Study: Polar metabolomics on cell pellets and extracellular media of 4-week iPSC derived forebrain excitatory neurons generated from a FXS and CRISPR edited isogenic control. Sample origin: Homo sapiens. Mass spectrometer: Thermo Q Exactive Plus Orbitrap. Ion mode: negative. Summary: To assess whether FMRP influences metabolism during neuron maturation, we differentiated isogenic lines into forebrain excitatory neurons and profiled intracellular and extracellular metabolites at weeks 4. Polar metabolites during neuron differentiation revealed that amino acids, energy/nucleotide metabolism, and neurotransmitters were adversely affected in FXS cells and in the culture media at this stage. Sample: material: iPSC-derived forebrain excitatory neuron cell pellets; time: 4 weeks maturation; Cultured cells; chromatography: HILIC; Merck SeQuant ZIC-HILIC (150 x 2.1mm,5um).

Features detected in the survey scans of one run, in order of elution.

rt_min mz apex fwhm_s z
9.10 264.101 2.1e5 19 -
9.10 170.072 1.9e5 21 -
9.10 124.014 1.9e5 20 -
9.10 216.052 1.9e5 17 -
9.10 176.065 1.9e5 14 -
9.10 192.041 1.7e5 10 -
9.13 138.030 9.0e5 44 -
9.13 108.055 8.7e5 88 -
9.13 145.013 7.3e5 16 -
9.13 135.030 4.5e5 13 -
9.13 92.032 3.1e5 54 -
9.13 115.014 3.1e5 14 -
9.13 123.030 2.7e5 20 -
9.13 119.035 2.1e5 21 -
9.13 109.003 2.1e5 11 -
9.13 153.066 2.0e5 23 -
9.13 181.051 2.0e5 24 -
9.13 173.008 2.0e5 13 -
9.13 128.932 1.9e5 31 -
9.13 181.072 1.8e5 34 -
9.15 167.996 5.8e5 14 -
9.15 76.987 5.2e5 7 -
9.15 76.003 4.8e5 14 -
9.15 229.084 4.6e5 11 -
9.15 189.041 3.6e5 48 -
9.15 240.089 3.2e5 14 -
9.15 244.084 2.9e5 13 -
9.15 230.068 2.8e5 16 -
9.15 194.038 2.7e5 29 -
9.15 155.045 2.6e5 17 -
9.15 220.084 2.5e5 13 -
9.15 131.043 2.5e5 21 -
9.15 259.971 2.3e5 7 -
9.15 217.084 2.2e5 21 -
9.15 72.992 1.9e5 14 -
9.15 278.116 1.7e5 16 -
9.15 395.064 1.8e5 8 1
9.20 170.996 2.2e5 23 -
9.22 275.125 4.1e5 20 1
9.22 135.030 3.6e5 6 -
9.22 122.071 2.9e5 53 -
9.22 123.038 2.2e5 44 -
9.22 186.041 2.1e5 21 -
9.22 254.105 1.8e5 6 -
9.22 141.014 1.7e5 16 -
9.25 94.040 3.0e5 53 -
9.29 96.959 2.8e5 16 -
9.29 457.889 2.0e5 14 -
9.32 135.030 3.7e5 6 -
9.32 176.927 2.3e5 7 -
9.34 115.002 1.3e6 7 -
9.34 96.965 7.5e5 7 -
9.34 96.961 3.6e5 7 -
9.34 96.973 2.9e5 10 -
9.34 96.999 2.8e5 13 -
9.34 96.977 2.7e5 6 -
9.34 194.936 2.3e5 9 -
9.34 219.978 1.9e5 13 -
9.34 198.917 1.7e5 21 -
9.36 80.962 5.0e5 17 -
9.36 103.002 3.0e5 26 -
9.36 488.878 3.0e5 20 -
9.39 174.946 6.4e5 20 -
9.39 236.903 3.6e5 49 -
9.41 113.023 5.6e5 34 -
9.41 152.995 4.4e5 14 -
9.41 104.024 4.1e5 10 -
9.41 206.068 2.7e5 36 -
9.41 586.855 1.7e5 16 -
9.44 334.880 1.3e6 27 -
9.44 216.928 9.7e5 54 -
9.44 117.019 9.0e5 6 -
9.44 390.901 6.8e5 24 -
9.44 178.939 6.3e5 17 -
9.44 135.030 6.2e5 4 -
9.44 229.084 4.3e5 3 -
9.44 134.046 3.8e5 11 -
9.44 197.083 3.3e5 19 -
9.44 172.070 3.2e5 19 -
9.44 119.043 3.1e5 34 -
9.44 108.032 2.9e5 43 -
9.44 212.057 2.9e5 37 -
9.44 316.869 2.8e5 20 -
9.44 96.978 2.7e5 13 -
9.44 121.059 2.7e5 29 -
9.44 257.045 2.6e5 6 -
9.44 168.041 2.6e5 13 -
9.44 291.013 2.4e5 24 -
9.44 149.071 2.4e5 17 -
9.44 178.073 2.2e5 6 -
9.44 273.111 2.1e5 4 -
9.44 214.109 2.0e5 14 -
9.44 220.084 1.9e5 3 -
9.44 238.085 1.7e5 4 -
9.44 512.823 1.2e6 23 -
9.46 96.972 9.0e5 11 -
9.46 175.024 3.3e5 21 -
9.46 415.846 2.2e5 17 -
9.48 94.003 8.8e5 9 -
9.48 76.003 7.1e5 9 -
9.48 97.003 2.8e5 9 -
9.48 96.999 2.7e5 7 -
9.48 398.887 2.7e5 17 -
9.48 72.992 2.6e5 27 -
9.48 84.027 2.6e5 17 -
9.48 176.065 2.0e5 13 -
9.48 167.057 2.0e5 7 -
9.48 192.088 1.9e5 6 -
9.49 333.060 4.1e5 16 -
9.51 210.007 1.2e6 17 -
9.51 71.012 3.5e5 16 -
9.51 259.023 2.8e5 20 1
9.51 610.801 2.0e5 23 -
9.53 96.965 6.1e5 11 -
9.53 80.964 5.8e5 31 -
9.53 277.033 4.8e5 12 -
9.53 141.018 4.4e5 17 -
9.53 125.023 4.2e5 16 -
9.53 96.960 3.6e5 7 -
9.53 436.828 1.9e5 27 -
9.55 99.007 2.8e5 24 -
9.55 217.084 1.8e5 13 -
9.58 221.060 5.8e5 13 -
9.58 121.029 4.9e5 33 -
9.58 225.061 4.4e5 12 -
9.58 317.058 2.2e5 11 1
9.60 325.185 3.0e5 34 -
9.60 168.990 1.8e5 11 -
9.63 445.054 4.2e5 14 -
9.65 135.055 1.1e6 36 -
9.65 166.061 1.0e6 11 -
9.65 225.089 7.8e5 3 -
9.65 228.089 7.0e5 3 -
9.65 314.906 7.0e5 52 -
9.65 176.046 6.2e5 60 -
9.65 137.046 5.5e5 17 -
9.65 230.105 5.2e5 3 -
9.65 255.100 5.1e5 3 -
9.65 232.084 4.9e5 3 -
9.65 241.084 4.9e5 3 -
9.65 237.089 4.7e5 3 -
9.65 243.100 4.7e5 3 -
9.65 147.055 4.5e5 6 -
9.65 132.039 4.3e5 13 -
9.65 240.089 4.2e5 3 -
9.65 144.019 4.1e5 6 -
9.65 213.078 4.0e5 30 -
9.65 242.105 4.0e5 3 -
9.65 412.883 3.6e5 33 -
9.65 207.088 3.5e5 17 -
9.65 215.068 3.4e5 6 -
9.65 223.073 3.3e5 4 -
9.65 220.084 3.3e5 3 -
9.65 158.054 3.2e5 24 -
9.65 164.065 3.2e5 21 -
9.65 258.100 3.1e5 3 -
9.65 186.067 3.1e5 10 -
9.65 126.019 3.0e5 9 -
9.65 119.043 2.9e5 6 -
9.65 246.100 2.9e5 3 -
9.65 201.089 2.9e5 11 -
9.65 178.073 2.8e5 20 -
9.65 146.046 2.8e5 10 -
9.65 221.068 2.7e5 3 -
9.65 181.051 2.7e5 9 -
9.65 186.041 2.4e5 19 -
9.65 204.077 2.4e5 14 -
9.65 174.030 2.4e5 4 -
9.65 156.041 2.3e5 20 -
9.65 256.084 2.2e5 4 -
9.65 259.095 2.2e5 3 -
9.65 231.089 2.2e5 4 -
9.65 197.057 2.2e5 17 -
9.65 195.067 2.1e5 13 -
9.65 268.096 2.1e5 3 -
9.65 264.101 2.1e5 4 -
9.65 131.060 1.8e5 14 -
9.65 265.085 1.8e5 4 -
9.65 99.055 1.8e5 19 -
9.65 226.110 1.7e5 4 -
9.67 254.913 6.3e5 60 -
9.70 311.169 3.6e5 24 -
9.70 133.065 1.8e5 9 -
9.72 76.987 8.2e5 7 -
9.72 134.046 4.8e5 16 -
9.72 73.016 4.7e5 16 -
9.72 79.029 4.3e5 24 -
9.72 124.014 2.3e5 11 -
9.72 137.071 2.1e5 37 -
9.72 72.008 2.0e5 39 -
9.72 129.030 1.8e5 9 -
9.74 194.057 2.1e5 16 -
9.74 222.078 2.0e5 11 -
9.74 187.081 1.8e5 29 -
9.74 119.035 1.8e5 7 -
9.75 402.995 3.8e5 21 1
9.75 560.141 1.8e5 15 1
9.77 293.990 2.5e5 12 -
9.77 170.996 2.1e5 75 -
9.79 207.014 4.7e5 19 -
